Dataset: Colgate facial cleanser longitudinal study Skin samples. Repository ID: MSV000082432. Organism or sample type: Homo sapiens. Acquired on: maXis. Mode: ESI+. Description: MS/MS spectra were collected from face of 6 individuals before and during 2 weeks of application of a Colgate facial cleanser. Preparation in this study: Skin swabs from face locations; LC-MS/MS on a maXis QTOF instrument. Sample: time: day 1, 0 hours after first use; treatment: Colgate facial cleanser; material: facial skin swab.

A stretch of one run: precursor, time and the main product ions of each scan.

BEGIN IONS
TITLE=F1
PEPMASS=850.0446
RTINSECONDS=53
807.9992 100
850.0417 46
675.9898 18
563.9607 15
256.9612 12
809.0033 9
299.9304 8
676.9790 8
693.9955 7
341.1301 6
523.9485 6
212.9660 6
429.9525 6
655.9797 6
END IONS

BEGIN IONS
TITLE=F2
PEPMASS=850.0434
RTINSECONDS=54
808.0006 100
850.0457 33
319.9359 11
675.9741 10
451.9506 9
399.4707 7
809.9987 7
227.9258 7
809.0129 7
245.9483 6
676.9890 6
359.9492 5
583.9457 5
340.9351 5
END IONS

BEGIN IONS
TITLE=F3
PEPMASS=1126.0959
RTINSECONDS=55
205.0962 100
188.0711 38
922.0078 26
206.0959 10
189.0764 7
923.0035 7
789.9978 3
207.0962 3
END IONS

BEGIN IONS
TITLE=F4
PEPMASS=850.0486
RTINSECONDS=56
808.0000 100
850.0471 63
808.9938 15
675.9778 14
563.9617 10
181.0806 8
695.9843 8
299.9291 8
227.9358 6
563.9985 6
635.9815 6
249.9019 6
348.9643 5
175.9919 5
END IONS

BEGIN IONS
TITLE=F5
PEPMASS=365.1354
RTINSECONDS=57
365.1392 100
345.0720 14
283.1411 12
363.1974 10
306.2396 9
249.1377 9
274.1934 9
317.2017 8
167.0619 8
342.1718 8
165.0340 7
337.1575 7
361.2157 7
147.0715 7
END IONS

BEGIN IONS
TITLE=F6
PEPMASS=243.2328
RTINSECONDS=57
105.0303 100
183.1026 85
89.0581 70
224.2056 62
101.0723 59
187.1609 52
225.1461 50
185.2213 24
END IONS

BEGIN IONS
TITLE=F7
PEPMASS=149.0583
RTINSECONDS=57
149.0611 100
131.0813 11
END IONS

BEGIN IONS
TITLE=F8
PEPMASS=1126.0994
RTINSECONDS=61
205.0966 100
188.0701 40
922.0121 32
206.0992 14
189.0725 12
923.0098 9
657.9666 4
677.9893 4
END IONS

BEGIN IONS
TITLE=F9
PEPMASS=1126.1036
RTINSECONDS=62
205.0963 100
188.0694 40
922.0107 26
206.0987 14
789.9832 5
189.0759 4
923.0082 4
565.9496 3
END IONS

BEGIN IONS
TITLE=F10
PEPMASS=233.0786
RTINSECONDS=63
233.0811 100
210.9735 11
228.9833 11
199.0929 10
166.1211 10
173.0852 10
175.1457 9
137.0612 4
105.0682 3
END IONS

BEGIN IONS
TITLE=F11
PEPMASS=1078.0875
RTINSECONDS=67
157.0808 100
158.0879 12
159.0951 12
227.0795 10
155.0697 8
205.1000 8
553.1243 8
811.8996 8
701.1057 7
760.0528 7
932.9292 6
269.0378 6
133.0965 5
944.0325 5
END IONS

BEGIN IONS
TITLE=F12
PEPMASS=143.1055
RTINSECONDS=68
143.1042 100
141.0495 36
125.1034 31
131.9749 29
126.1075 28
84.0447 26
125.0561 13
140.9964 5
END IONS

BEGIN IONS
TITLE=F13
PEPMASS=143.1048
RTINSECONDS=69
143.1038 100
85.0646 25
97.0646 18
131.9743 15
134.9778 14
END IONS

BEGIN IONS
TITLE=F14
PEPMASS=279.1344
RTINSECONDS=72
136.0751 100
149.0612 69
218.1080 67
220.2045 59
217.0932 56
93.0712 47
241.1950 47
164.0773 45
117.0732 44
192.0822 43
245.1593 40
235.0478 39
237.0302 37
277.2089 35
END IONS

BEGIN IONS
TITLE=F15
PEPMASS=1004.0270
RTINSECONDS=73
943.9952 100
944.9637 18
414.8972 13
679.9952 13
501.1878 12
946.0010 12
245.9010 11
719.0209 11
977.1418 10
672.0686 9
922.0357 9
249.0532 8
948.1639 8
854.0070 6
END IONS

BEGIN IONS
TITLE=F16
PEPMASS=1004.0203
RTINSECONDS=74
944.0037 100
84.0714 20
944.9821 19
508.0119 15
283.1583 14
646.8722 13
415.0770 13
553.4184 11
943.9274 11
501.1526 10
922.0214 9
876.9630 9
790.9804 8
280.9401 5
END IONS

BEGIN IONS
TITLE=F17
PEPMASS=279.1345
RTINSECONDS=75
279.1308 100
116.0738 48
166.0907 19
244.1766 16
136.0683 12
277.2161 11
END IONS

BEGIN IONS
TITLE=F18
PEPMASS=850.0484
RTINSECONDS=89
808.0033 100
850.0465 31
808.9869 22
675.9879 14
543.9683 9
248.9263 8
359.9436 8
563.9761 7
247.9329 7
229.9223 7
249.0640 7
750.0771 7
676.9665 7
250.9147 7
END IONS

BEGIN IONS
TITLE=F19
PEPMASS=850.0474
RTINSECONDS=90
807.9997 100
850.0375 41
809.0204 23
543.9661 12
675.9772 12
314.1407 9
695.9730 9
563.9703 8
754.1626 8
370.9856 7
655.9743 6
344.1096 6
710.0543 6
298.1049 6
END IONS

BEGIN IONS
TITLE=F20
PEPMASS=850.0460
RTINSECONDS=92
808.0013 100
850.0446 41
809.0067 26
675.9805 13
391.9336 8
299.9266 8
523.9540 7
583.9647 7
295.1567 7
297.9321 7
431.9460 6
382.1180 6
357.9593 5
430.9368 5
END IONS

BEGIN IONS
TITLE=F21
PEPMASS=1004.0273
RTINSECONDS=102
943.9883 100
84.0753 15
923.0093 15
557.8904 12
342.0687 11
406.1501 10
790.0078 10
902.3379 10
769.9875 9
945.0178 9
944.4077 9
999.7006 8
365.1810 8
944.9459 8
END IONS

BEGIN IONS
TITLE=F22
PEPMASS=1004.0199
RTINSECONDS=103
943.9906 100
944.9856 37
324.1764 18
220.0427 15
505.1611 15
505.0025 14
175.1166 12
608.2734 10
946.0290 9
605.3443 9
670.7714 9
946.0024 8
1001.5855 8
587.1348 7
END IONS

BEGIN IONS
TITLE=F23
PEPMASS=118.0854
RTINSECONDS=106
118.0851 100
118.3745 11
117.9548 10
118.3551 3
END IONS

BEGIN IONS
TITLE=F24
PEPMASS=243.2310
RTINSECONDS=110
193.0529 100
182.0832 91
190.9591 80
206.1963 65
END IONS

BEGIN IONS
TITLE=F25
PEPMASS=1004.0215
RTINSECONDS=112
943.9911 100
945.0140 50
498.3007 18
579.1514 15
393.0958 15
514.0765 15
522.2040 13
536.8003 13
619.0490 13
686.6001 12
287.0492 12
681.0897 12
423.1696 12
902.0128 11
END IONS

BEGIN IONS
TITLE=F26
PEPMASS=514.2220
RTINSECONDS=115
235.0925 100
183.1103 66
236.0939 29
153.0590 22
148.0572 20
267.1047 19
490.2366 19
138.0902 18
195.1043 17
416.1648 17
264.1373 14
508.2508 13
102.0463 13
409.1577 13
END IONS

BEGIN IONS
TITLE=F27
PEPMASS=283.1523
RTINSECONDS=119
283.1505 100
149.1302 59
143.0992 34
217.0749 34
223.2029 31
181.1564 30
195.1811 30
196.1788 28
95.0496 27
231.0450 26
123.1133 25
125.0042 25
153.0870 25
267.1969 24
END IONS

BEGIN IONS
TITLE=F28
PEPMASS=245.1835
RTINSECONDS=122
245.1821 100
86.0992 65
132.0267 36
197.1411 26
200.1284 20
123.0419 15
115.0883 14
198.0014 11
END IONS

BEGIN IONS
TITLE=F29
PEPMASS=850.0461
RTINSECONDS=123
807.9977 100
850.0481 24
675.9745 21
808.9886 11
245.9344 11
299.9206 10
359.9439 9
471.9534 9
553.0136 7
247.9334 6
362.0310 6
431.9396 6
635.9695 5
501.0037 5
END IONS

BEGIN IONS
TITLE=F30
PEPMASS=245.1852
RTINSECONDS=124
245.1889 100
86.0949 50
209.1577 36
185.0789 33
229.1066 31
200.1182 28
197.1239 24
220.9877 23
227.1611 22
185.0396 20
132.0262 18
199.1778 18
243.2265 15
221.0486 14
END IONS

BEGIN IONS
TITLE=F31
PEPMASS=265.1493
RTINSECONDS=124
159.0797 100
241.0522 89
97.0983 87
263.1453 82
139.0487 67
260.0941 65
137.1287 64
166.0776 63
248.1381 60
173.0893 33
120.0725 30
END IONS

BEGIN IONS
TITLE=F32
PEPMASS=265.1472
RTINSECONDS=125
265.1489 100
247.1336 29
127.0506 25
178.1273 23
132.0570 22
201.1245 21
220.0981 21
167.0852 20
105.0688 19
248.1446 18
211.1073 17
110.0746 17
219.1433 15
166.0861 15
END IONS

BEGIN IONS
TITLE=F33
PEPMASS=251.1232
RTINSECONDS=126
193.1219 100
173.1378 84
245.0999 78
151.1117 76
210.0798 73
189.0924 71
233.2192 69
231.0158 66
217.1212 60
228.9788 58
229.9889 55
191.1409 40
239.1310 14
END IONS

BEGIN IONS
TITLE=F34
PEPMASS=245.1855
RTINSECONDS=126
245.1831 100
86.0948 57
99.0413 17
132.0271 15
124.0882 13
87.0436 13
227.1723 12
199.1718 9
156.0717 8
132.0958 7
165.1722 7
86.9145 6
227.1037 6
229.1514 5
END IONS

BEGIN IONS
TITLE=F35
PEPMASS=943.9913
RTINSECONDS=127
943.9950 100
424.4667 14
566.9587 10
424.0317 10
620.1993 10
480.4935 9
565.9648 9
323.1526 8
521.1334 8
403.0097 7
942.2007 7
688.2415 7
839.1434 6
782.0138 6
END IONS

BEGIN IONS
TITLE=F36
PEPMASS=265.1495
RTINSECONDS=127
265.1497 100
246.0990 46
263.1383 41
120.0782 32
189.1283 20
104.0529 19
247.1284 18
121.0757 16
259.1208 15
105.9934 11
169.0748 5
END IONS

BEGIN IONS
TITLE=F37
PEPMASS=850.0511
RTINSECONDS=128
807.9982 100
850.0547 37
809.0082 29
675.9718 12
248.9172 10
451.9546 9
563.9539 8
352.9885 8
695.9918 8
431.9538 8
810.0064 7
228.9098 7
312.1894 7
359.9354 7
END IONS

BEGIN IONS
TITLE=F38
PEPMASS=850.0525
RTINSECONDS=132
807.9990 100
850.0528 25
451.9561 14
501.1571 14
809.0015 14
675.9836 14
655.9714 11
543.9609 10
175.9863 8
479.1776 7
523.9481 7
521.0180 7
583.9682 7
493.1676 6
END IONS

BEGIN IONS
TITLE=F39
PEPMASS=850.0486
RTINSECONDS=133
808.0062 100
850.0467 52
809.0061 29
675.9734 14
319.9303 10
501.1643 7
357.9608 7
478.1768 6
231.1694 6
233.0755 6
471.9561 6
451.9656 6
608.1947 5
236.9607 5
END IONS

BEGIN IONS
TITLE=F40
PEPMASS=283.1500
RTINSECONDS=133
283.1537 100
237.2184 23
85.0975 18
167.1364 17
95.0693 16
234.2262 16
109.0960 14
249.1481 14
243.2311 14
247.1329 14
249.0751 12
243.1365 12
239.1520 11
266.1525 11
END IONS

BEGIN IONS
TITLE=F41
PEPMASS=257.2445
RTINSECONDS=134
257.2459 100
97.1050 28
239.1317 24
137.0593 19
101.0555 18
110.1087 18
134.0649 18
124.0451 16
169.0353 16
166.0923 15
107.0868 15
221.1099 14
108.0846 14
156.1396 13
END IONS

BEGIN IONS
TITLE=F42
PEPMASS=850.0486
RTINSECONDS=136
808.0012 100
850.0424 67
809.0034 35
501.1608 33
675.9628 15
655.9730 13
451.9444 12
245.9362 12
411.9333 10
583.9647 9
246.9214 9
452.9426 8
389.1583 7
675.9974 7
END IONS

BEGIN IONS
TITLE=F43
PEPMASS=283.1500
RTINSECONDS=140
283.1525 100
265.1435 22
123.1224 19
173.0107 17
262.1660 17
277.0668 16
163.0801 15
83.0451 15
157.0936 15
173.1299 15
267.1504 15
265.2647 15
227.9933 14
129.0941 13
END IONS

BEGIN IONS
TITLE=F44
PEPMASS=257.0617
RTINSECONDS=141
257.0625 100
177.1649 12
237.2168 11
135.1159 10
85.1042 8
201.0016 8
219.2140 8
215.2054 8
239.2423 7
113.1361 7
179.1800 6
255.2290 6
195.0599 5
238.2184 5
END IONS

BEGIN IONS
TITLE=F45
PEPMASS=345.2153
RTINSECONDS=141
345.2177 100
265.2515 43
229.1194 42
247.1311 31
163.0729 30
211.1452 27
216.1447 24
267.0544 23
200.1005 20
239.1032 20
167.0647 20
309.2466 20
328.2028 18
249.0846 16
END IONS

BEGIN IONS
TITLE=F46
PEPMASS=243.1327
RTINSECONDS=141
243.1308 100
197.1266 19
86.0899 13
153.1087 12
179.1775 12
185.1302 11
101.0210 9
179.1038 9
221.9472 8
137.0964 8
198.1257 7
END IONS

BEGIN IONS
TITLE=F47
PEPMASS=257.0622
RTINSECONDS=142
237.2153 100
125.0980 62
103.0913 59
123.1204 54
181.1631 54
181.0564 51
221.1530 51
129.1257 48
201.1839 46
149.1310 46
239.1342 46
166.0916 44
185.0382 42
163.0727 36
END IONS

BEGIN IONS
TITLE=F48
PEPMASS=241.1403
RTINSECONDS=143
241.1443 100
95.0803 42
85.0622 38
206.2066 35
123.0817 32
205.0499 31
205.1967 30
109.0971 27
223.2064 26
206.9845 21
132.1017 13
136.1309 12
197.1176 9
205.1224 9
END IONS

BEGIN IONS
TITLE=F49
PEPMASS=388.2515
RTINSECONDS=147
371.2266 100
388.2488 77
372.2284 55
177.1093 40
133.0854 31
101.0257 25
386.2584 25
207.1335 23
327.1978 21
221.1339 20
265.1727 18
256.1958 18
225.1427 17
256.1027 17
END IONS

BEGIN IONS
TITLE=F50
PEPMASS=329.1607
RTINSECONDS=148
107.0506 100
199.1410 53
173.0556 51
233.1161 51
171.1488 39
137.0794 29
98.9766 28
136.0846 28
205.0524 26
241.1180 26
151.9987 25
287.1348 25
310.2011 24
201.0248 23
END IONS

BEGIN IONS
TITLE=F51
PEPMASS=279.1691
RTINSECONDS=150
277.2286 100
261.1763 98
277.1340 90
189.1227 77
257.0705 77
229.0595 74
193.1983 72
234.1385 72
120.0849 69
204.0978 62
166.0859 59
154.0918 25
120.1328 23
232.1181 20
END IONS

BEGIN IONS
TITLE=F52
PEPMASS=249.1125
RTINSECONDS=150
159.0794 100
231.1028 92
180.1531 76
203.0656 66
156.0733 64
176.0799 55
205.0469 53
226.9988 52
224.9970 30
END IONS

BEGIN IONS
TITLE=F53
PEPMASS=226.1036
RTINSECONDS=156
226.1038 100
209.1492 26
191.1422 21
113.0192 19
133.0995 19
185.0766 19
167.9973 18
184.9639 17
219.0768 16
123.1160 13
111.0786 12
155.0753 8
217.9116 4
END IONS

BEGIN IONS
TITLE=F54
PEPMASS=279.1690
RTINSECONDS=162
120.0827 100
233.1416 18
215.0865 18
224.1047 17
149.0226 17
194.9807 17
189.0701 16
128.0678 15
225.0913 15
135.0787 14
237.0822 14
260.1383 14
179.0587 13
277.1244 13
END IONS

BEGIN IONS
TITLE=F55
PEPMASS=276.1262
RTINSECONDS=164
276.1255 100
213.0937 16
109.1023 14
177.0747 14
197.1180 14
154.1233 13
133.0826 13
91.0509 12
230.1264 11
227.1615 11
143.0736 10
110.0738 9
212.1081 9
193.9715 8
END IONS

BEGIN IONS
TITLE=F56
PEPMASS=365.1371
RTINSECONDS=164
365.1368 100
98.0935 13
253.1022 12
363.2081 9
253.1485 9
124.0482 8
299.9012 8
327.1631 8
219.1504 8
192.1858 8
167.0670 8
349.1769 8
217.1586 7
247.1455 7
END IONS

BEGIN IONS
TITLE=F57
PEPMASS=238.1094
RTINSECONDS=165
192.0995 100
120.0782 38
220.1059 25
219.1071 22
166.0961 21
161.0944 18
99.0434 16
193.1079 15
174.0663 14
170.0656 14
182.0941 14
135.0812 10
139.1418 10
225.1639 5
END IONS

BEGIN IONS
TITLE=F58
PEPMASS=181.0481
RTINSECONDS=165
181.0478 100
153.0539 8
END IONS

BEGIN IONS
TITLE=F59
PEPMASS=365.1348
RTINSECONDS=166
365.1346 100
199.1380 17
363.2184 13
334.0161 10
125.0597 9
171.1108 9
169.0739 7
207.1101 7
166.1220 7
247.1525 7
325.0147 7
219.1535 7
125.0889 6
341.1525 6
END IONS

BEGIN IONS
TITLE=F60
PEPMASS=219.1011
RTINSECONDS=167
219.0977 100
201.0905 38
189.0804 35
129.0814 32
146.0958 20
141.0654 17
135.1128 11
174.0619 5
END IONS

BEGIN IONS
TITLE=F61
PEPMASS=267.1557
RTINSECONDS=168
249.1116 100
267.1543 72
250.1132 34
159.0813 7
187.0703 7
213.1241 6
127.1480 5
265.1547 5
188.0758 5
132.0107 5
135.0836 5
160.0856 5
202.1422 5
199.0738 5
END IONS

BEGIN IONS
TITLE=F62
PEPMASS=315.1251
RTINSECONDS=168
149.0606 100
185.1301 25
150.0619 24
151.0368 21
166.0816 21
95.0892 20
251.1635 19
195.0683 18
313.2128 18
245.1048 17
215.0255 17
106.0422 16
86.0966 15
171.0676 15
END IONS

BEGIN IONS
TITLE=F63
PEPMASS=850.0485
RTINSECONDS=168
808.0029 100
850.0457 38
675.9890 18
809.0270 9
583.9685 7
592.0099 7
249.1132 7
372.1253 7
299.9203 7
258.9586 6
317.9369 6
351.0528 6
359.0332 6
543.9531 6
END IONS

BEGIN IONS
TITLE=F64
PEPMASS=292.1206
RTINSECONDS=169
292.1238 100
203.0743 49
245.0995 22
171.1028 17
274.1083 15
107.0899 15
153.0916 15
265.0998 13
201.1082 12
177.1271 12
221.0796 12
290.1606 11
99.0419 11
209.0963 11
END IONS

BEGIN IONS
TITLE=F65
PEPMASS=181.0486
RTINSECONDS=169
181.0465 100
132.1014 10
140.9406 9
139.0417 9
153.0535 9
170.0558 9
137.1379 8
123.0813 7
138.0251 7
145.0963 4
178.9951 4
END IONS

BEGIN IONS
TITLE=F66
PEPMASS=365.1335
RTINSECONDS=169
365.1352 100
319.1914 13
363.1922 12
202.1316 12
251.1613 12
175.1072 12
357.1723 11
229.1145 11
171.1036 11
201.0830 11
343.0695 10
363.3183 10
167.0672 10
215.0498 10
END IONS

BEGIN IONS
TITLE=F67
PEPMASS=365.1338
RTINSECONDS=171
167.0647 100
247.1396 45
248.1596 43
319.0591 39
334.3756 37
278.0762 35
263.1197 33
225.2159 32
173.1365 32
349.1938 32
160.9983 31
197.0049 30
320.1641 29
317.1105 28
END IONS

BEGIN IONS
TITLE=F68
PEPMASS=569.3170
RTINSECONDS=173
569.3096 100
249.1074 28
267.1204 20
337.1029 15
566.3852 15
181.0497 14
205.0833 11
163.0751 11
307.2074 10
439.2106 10
251.1259 9
299.1039 9
187.1339 9
269.1362 9
END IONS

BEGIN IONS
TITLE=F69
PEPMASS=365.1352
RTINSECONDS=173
365.1375 100
120.0795 11
349.1927 11
319.0511 11
166.0660 10
251.1160 10
363.1609 9
137.1278 9
231.1385 8
273.1107 8
189.0831 8
249.1042 7
329.1402 7
183.0532 7
END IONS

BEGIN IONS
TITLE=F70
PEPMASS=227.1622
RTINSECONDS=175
127.1135 100
209.1584 64
227.1590 53
191.1427 35
139.0348 34
121.0265 31
109.1004 29
97.0979 25
151.1075 24
189.1019 24
145.1074 18
149.1255 17
192.1372 17
169.1236 16
END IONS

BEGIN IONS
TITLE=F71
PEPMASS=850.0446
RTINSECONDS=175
808.0024 100
850.0474 51
809.0013 18
675.9767 15
319.9349 10
543.9642 7
577.2093 6
359.9402 6
245.9376 6
563.9743 6
431.9525 5
376.2318 4
688.1624 4
491.9691 4
END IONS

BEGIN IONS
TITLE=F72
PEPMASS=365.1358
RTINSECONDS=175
365.1371 100
163.0779 26
137.0592 23
363.1711 17
86.0982 16
173.1295 13
181.0483 13
326.0680 13
349.2003 13
116.0661 12
317.1995 12
303.0940 12
163.1146 12
179.0019 11
END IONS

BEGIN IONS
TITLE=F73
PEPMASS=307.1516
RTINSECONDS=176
307.1479 100
249.1086 47
99.0793 28
291.1277 27
289.1407 27
149.0949 25
171.0535 25
277.2198 23
207.1370 23
305.1392 21
271.1887 18
177.0452 17
139.0387 17
267.0297 16
END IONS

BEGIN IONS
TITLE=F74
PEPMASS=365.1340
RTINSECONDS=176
365.1350 100
163.0729 16
313.1134 10
349.2001 9
180.0627 9
192.1388 9
263.1033 8
342.1711 8
319.2519 8
295.1366 8
363.2554 7
253.0889 7
327.1608 7
219.1328 7
END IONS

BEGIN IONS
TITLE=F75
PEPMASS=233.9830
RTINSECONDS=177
228.9767 100
233.9867 39
210.9654 25
178.0561 23
157.0417 14
189.0627 14
192.9634 14
217.9872 12
227.9899 12
209.9649 12
229.9828 11
174.9467 10
188.0724 10
232.1665 10
END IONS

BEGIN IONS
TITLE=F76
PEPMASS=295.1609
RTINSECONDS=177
295.1602 100
139.0420 52
213.0087 40
176.9892 20
111.0752 16
223.0554 16
279.1919 14
236.0356 14
133.0868 13
236.9968 13
194.9936 12
219.0914 12
211.8722 12
191.0852 12
END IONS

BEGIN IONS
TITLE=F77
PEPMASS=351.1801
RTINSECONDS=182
351.1759 100
349.1715 47
220.1141 28
215.0733 23
166.9811 21
203.1113 20
147.0264 19
116.9825 18
203.1461 18
335.1722 17
97.0217 16
298.2163 16
325.0991 16
275.0291 16
END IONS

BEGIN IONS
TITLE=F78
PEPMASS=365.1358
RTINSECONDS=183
365.1326 100
363.1818 11
179.0725 10
304.1827 10
127.0399 9
205.0770 9
225.0990 9
253.1467 9
301.1405 9
205.1311 8
270.2081 8
265.1279 8
167.0692 7
183.0577 7
END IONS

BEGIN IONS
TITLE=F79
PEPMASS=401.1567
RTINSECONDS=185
383.1449 100
401.1603 86
167.0698 39
330.1049 39
351.1207 38
247.0952 37
217.0829 30
309.1138 28
315.0833 27
168.0754 24
331.1096 24
373.1711 24
197.0614 23
280.0776 22
END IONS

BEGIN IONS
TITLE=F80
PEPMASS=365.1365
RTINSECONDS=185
365.1365 100
363.1798 16
301.0416 14
193.1199 14
89.0599 14
304.2398 13
237.0867 12
223.0779 12
136.1139 11
195.1044 11
181.0443 9
235.0876 9
317.1381 9
323.3260 9
END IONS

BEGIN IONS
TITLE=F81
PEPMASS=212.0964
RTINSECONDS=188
193.1640 100
137.0958 90
97.0991 78
95.0873 57
131.9274 52
167.0699 42
93.0690 30
176.1480 30
119.0839 29
212.0956 27
168.0760 24
162.0266 17
165.2063 10
133.9339 9
END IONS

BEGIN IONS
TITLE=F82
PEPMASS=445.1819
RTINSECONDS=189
445.1790 100
337.1130 22
233.0736 20
227.1717 17
443.1512 16
199.1855 15
141.1021 13
197.1325 12
233.1121 11
207.1772 11
257.1977 11
379.0579 11
191.0922 11
129.1039 10
END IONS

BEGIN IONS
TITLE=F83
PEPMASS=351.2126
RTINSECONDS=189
351.2154 100
349.1974 65
99.0429 53
328.1774 44
163.1019 42
175.1126 42
294.0596 38
159.0918 34
203.1405 34
237.1426 34
294.1786 34
328.1533 32
265.1479 30
247.0561 30
END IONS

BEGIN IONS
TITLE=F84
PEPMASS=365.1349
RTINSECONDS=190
365.1389 100
363.1813 27
363.2179 13
223.1427 11
230.1640 11
208.1447 10
167.0677 9
309.1487 9
324.2490 8
313.0882 8
329.1056 8
342.1731 7
363.1391 7
251.1266 6
END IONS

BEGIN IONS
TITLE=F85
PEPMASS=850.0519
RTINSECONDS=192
807.9941 100
850.0458 39
809.0010 18
675.9833 11
563.9661 10
395.0283 7
451.9549 7
297.9342 7
225.9405 6
471.9547 6
337.9372 6
317.9366 6
309.9756 6
583.9763 5
END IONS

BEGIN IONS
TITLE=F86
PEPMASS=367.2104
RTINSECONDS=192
365.1400 100
365.1881 44
365.2104 41
307.1612 32
140.0655 23
319.1073 23
101.0583 21
331.2340 19
132.1022 19
167.0827 18
333.2096 17
120.0789 16
192.1171 15
333.1279 14
END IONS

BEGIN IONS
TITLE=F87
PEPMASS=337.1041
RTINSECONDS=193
337.1028 100
335.1772 18
235.1274 3
332.9210 3
184.0813 2
242.1077 2
301.1650 2
335.2238 2
167.0924 2
275.0563 2
283.1520 2
255.1601 2
320.1980 2
141.0871 2
END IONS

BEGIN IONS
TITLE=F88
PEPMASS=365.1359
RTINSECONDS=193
365.1316 100
99.0781 14
223.1307 12
210.1049 11
291.1521 11
193.1211 10
251.1315 10
363.1685 10
333.1311 8
349.1772 8
216.0222 8
187.1496 7
329.1388 6
289.1400 6
END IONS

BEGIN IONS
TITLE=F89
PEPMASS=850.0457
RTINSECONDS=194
808.0025 100
850.0399 49
809.0065 17
675.9737 17
411.9420 13
317.9387 12
655.9593 9
299.9222 9
263.0972 8
549.1483 8
564.9271 7
320.9241 7
331.1004 6
511.1501 6
END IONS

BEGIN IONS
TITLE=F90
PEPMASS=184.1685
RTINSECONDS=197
156.1379 100
167.1376 64
159.9727 51
115.9789 47
97.9683 43
160.9710 38
157.1356 30
162.0910 18
END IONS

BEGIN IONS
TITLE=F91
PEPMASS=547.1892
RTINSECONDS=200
337.1019 100
233.0759 60
338.1300 22
545.2411 20
365.1265 18
284.1311 17
120.0622 16
338.1001 15
335.2322 15
171.1484 14
209.0773 14
294.1780 14
197.1298 14
232.0990 14
END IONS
